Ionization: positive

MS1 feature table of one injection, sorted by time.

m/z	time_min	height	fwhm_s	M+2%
110.521	11.10	1.1e1	8	-
101.504	11.10	1.1e1	4	-
139.989	11.11	4.3e1	15	-
184.983	11.11	3.3e1	5	-
143.964	11.11	2.7e1	7	-
154.991	11.12	3.3e1	6	-
165.992	11.13	1.7e1	4	-
102.092	11.13	1.6e1	5	-
182.981	11.14	3.2e1	19	-
111.984	11.16	1.8e1	4	-
113.016	11.18	2.0e1	13	-
243.887	11.18	1.4e1	5	-
112.964	11.18	1.3e1	7	-
580.284	11.20	2.4e1	6	-
241.880	11.20	2.4e1	5	-
140.994	11.21	2.4e1	6	-
171.991	11.22	8.1e0	11	-
635.208	11.23	1.8e1	4	-
488.249	11.23	1.1e1	4	-
145.953	11.24	1.9e1	7	-
184.986	11.25	2.6e1	6	-
498.317	11.25	8.1e0	5	-
353.269	11.26	5.3e1	6	-
111.981	11.26	1.9e1	5	-
505.251	11.26	3.3e1	7	-
637.199	11.26	1.2e1	5	-
159.963	11.27	1.7e1	3	-
138.976	11.28	7.4e0	4	-
261.225	11.29	2.0e1	7	-
112.960	11.29	1.2e1	6	-
111.518	11.30	3.1e1	4	-
241.883	11.31	2.8e1	5	-
184.986	11.32	3.6e1	15	-
337.274	11.33	1.9e1	3	-
113.013	11.34	2.3e1	7	-
156.982	11.34	1.5e1	7	-
142.965	11.34	1.0e1	5	-
159.967	11.35	1.4e1	6	-
144.981	11.35	8.1e0	6	-
284.920	11.35	8.1e0	3	-
522.293	11.37	5.5e1	7	-
182.979	11.37	3.4e1	4	-
165.986	11.37	1.1e1	2	-
561.169	11.37	9.3e0	4	-
140.995	11.37	1.9e1	10	-
452.250	11.37	1.2e1	4	-
635.211	11.38	2.4e1	6	-
112.957	11.38	1.6e1	5	-
201.007	11.38	1.4e1	4	-
169.981	11.38	1.2e1	5	-
287.623	11.38	9.1e0	6	-
558.166	11.39	2.1e1	16	-
632.191	11.39	2.0e1	6	-
113.018	11.39	1.9e1	4	-
302.976	11.39	7.9e0	3	-
111.984	11.41	1.8e1	9	-
102.090	11.41	1.3e1	10	-
101.069	11.41	8.1e0	4	-
633.201	11.42	2.2e1	4	-
470.238	11.42	1.6e1	10	-
158.001	11.42	1.3e1	5	-
101.508	11.42	1.1e1	8	-
114.015	11.42	8.1e0	3	-
288.636	11.44	8.1e0	3	-
165.991	11.44	8.1e0	5	-
128.953	11.45	4.1e1	46	-
182.981	11.45	3.6e1	4	-
497.317	11.45	2.4e1	3	-
139.987	11.46	4.3e1	4	-
115.966	11.46	2.8e1	13	-
336.275	11.46	2.4e1	5	-
169.978	11.46	1.4e1	3	-
637.208	11.46	1.3e1	7	-
596.311	11.46	1.3e1	3	-
101.074	11.46	1.0e1	3	-
261.218	11.47	2.0e1	4	-
112.958	11.48	1.4e1	2	-
159.968	11.48	1.0e1	6	-
115.963	11.49	2.1e1	4	-
635.198	11.49	2.0e1	5	-
546.353	11.50	9.1e0	5	-
532.347	11.52	2.1e1	9	-
537.299	11.53	2.8e1	8	-
558.181	11.53	2.4e1	6	-
140.992	11.53	1.9e1	3	-
112.961	11.53	1.2e1	3	-
632.188	11.53	9.1e0	3	-
144.988	11.53	9.1e0	5	-
130.970	11.54	2.9e1	6	-
527.239	11.55	1.5e1	7	-
259.207	11.57	1.6e1	5	-
229.054	11.57	9.1e0	3	-
336.267	11.58	2.7e1	11	-
142.992	11.58	1.4e1	7	-
156.987	11.58	1.2e1	6	-
165.988	11.59	1.9e1	8	-
158.004	11.59	1.1e1	8	-
488.249	11.59	3.0e1	9	-
154.996	11.59	2.6e1	10	-
568.231	11.59	1.7e1	6	-
101.508	11.59	8.1e0	3	-
115.968	11.60	3.3e1	15	-
529.242	11.60	1.4e1	9	-
507.272	11.62	2.8e1	6	-
140.993	11.62	2.2e1	6	-
452.249	11.62	1.6e1	3	-
142.961	11.62	1.3e1	7	-
130.966	11.63	2.6e1	9	-
204.973	11.63	7.9e0	4	-
579.293	11.64	4.1e1	11	-
184.988	11.64	3.6e1	8	-
111.977	11.64	1.5e1	9	-
144.983	11.64	9.1e0	6	-
537.297	11.64	3.0e1	3	-
101.071	11.64	1.4e1	4	-
287.629	11.64	8.1e0	4	-
113.016	11.68	2.5e1	10	-
568.237	11.68	1.9e1	3	-
243.888	11.68	1.8e1	5	-
261.224	11.69	2.7e1	6	-
159.970	11.70	1.3e1	5	-
102.095	11.70	1.2e1	5	-
569.222	11.70	1.2e1	5	-
115.964	11.70	2.8e1	3	-
537.308	11.71	2.3e1	3	-
113.014	11.71	2.1e1	4	-
117.961	11.71	1.7e1	5	-
114.014	11.71	8.1e0	6	-
112.518	11.72	2.3e1	34	-
140.958	11.72	1.3e1	4	-
335.154	11.73	8.1e0	5	-
186.965	11.75	3.5e1	3	-
139.987	11.75	5.2e1	4	-
337.280	11.75	3.6e1	7	-
140.997	11.75	2.2e1	10	-
145.959	11.75	2.0e1	3	-
143.960	11.76	4.5e1	16	-
137.962	11.76	1.0e1	9	-
165.988	11.77	1.3e1	6	-
101.009	11.77	1.0e1	9	-
496.341	11.78	2.7e1	5	-
113.018	11.78	1.4e1	5	-
140.951	11.78	1.1e1	7	-
184.985	11.79	3.7e1	14	-
100.015	11.79	1.5e1	8	-
245.877	11.79	1.0e1	5	-
184.990	11.80	3.6e1	4	-
154.996	11.80	2.3e1	10	-
101.073	11.80	1.3e1	9	-
112.962	11.81	1.5e1	8	-
101.507	11.81	9.1e0	18	-
158.006	11.82	8.5e0	5	-
471.247	11.82	8.5e0	5	-
239.892	11.83	8.1e0	5	-
522.287	11.86	2.6e1	8	-
102.093	11.86	1.1e1	7	-
143.961	11.87	4.3e1	10	-
616.461	11.87	1.5e1	3	-
169.975	11.87	1.2e1	6	-
507.275	11.87	1.2e1	5	-
113.015	11.89	2.4e1	7	-
117.966	11.90	1.6e1	3	-
100.011	11.90	1.6e1	13	-
243.882	11.90	1.4e1	7	-
114.970	11.90	1.1e1	7	-
101.073	11.91	9.1e0	4	-
138.980	11.91	1.4e1	5	-
184.988	11.92	4.4e1	6	-
467.360	11.92	1.2e1	3	-
484.395	11.93	5.4e1	3	-
182.973	11.93	3.5e1	6	-
485.389	11.94	2.1e1	4	-
454.379	11.95	3.0e1	3	-
313.244	11.95	3.0e1	3	-
459.326	11.95	1.0e1	5	-
423.333	11.96	3.1e1	4	-
140.959	11.96	1.3e1	7	-
397.340	11.96	1.2e1	5	-
102.097	11.97	1.2e1	6	-
366.320	11.97	3.8e1	3	-
507.265	11.97	1.3e1	4	-
379.313	11.98	4.9e1	5	-
336.297	11.98	4.2e1	5	-
117.962	11.98	1.2e1	6	-
110.519	11.98	8.1e0	6	-
241.887	11.99	3.0e1	8	-
572.441	11.99	2.5e1	5	-
446.315	11.99	1.1e1	4	-
424.361	12.00	4.3e1	5	-
498.399	12.00	3.0e1	5	-
261.219	12.00	7.6e0	7	-
201.006	12.01	1.5e1	4	-
159.976	12.01	1.3e1	6	-
100.010	12.02	1.2e1	3	-
184.991	12.02	3.5e1	5	-
322.298	12.02	1.4e1	4	-
256.912	12.02	9.1e0	3	-
145.955	12.03	2.6e1	4	-
498.408	12.03	2.0e1	3	-
128.952	12.04	3.0e1	16	-
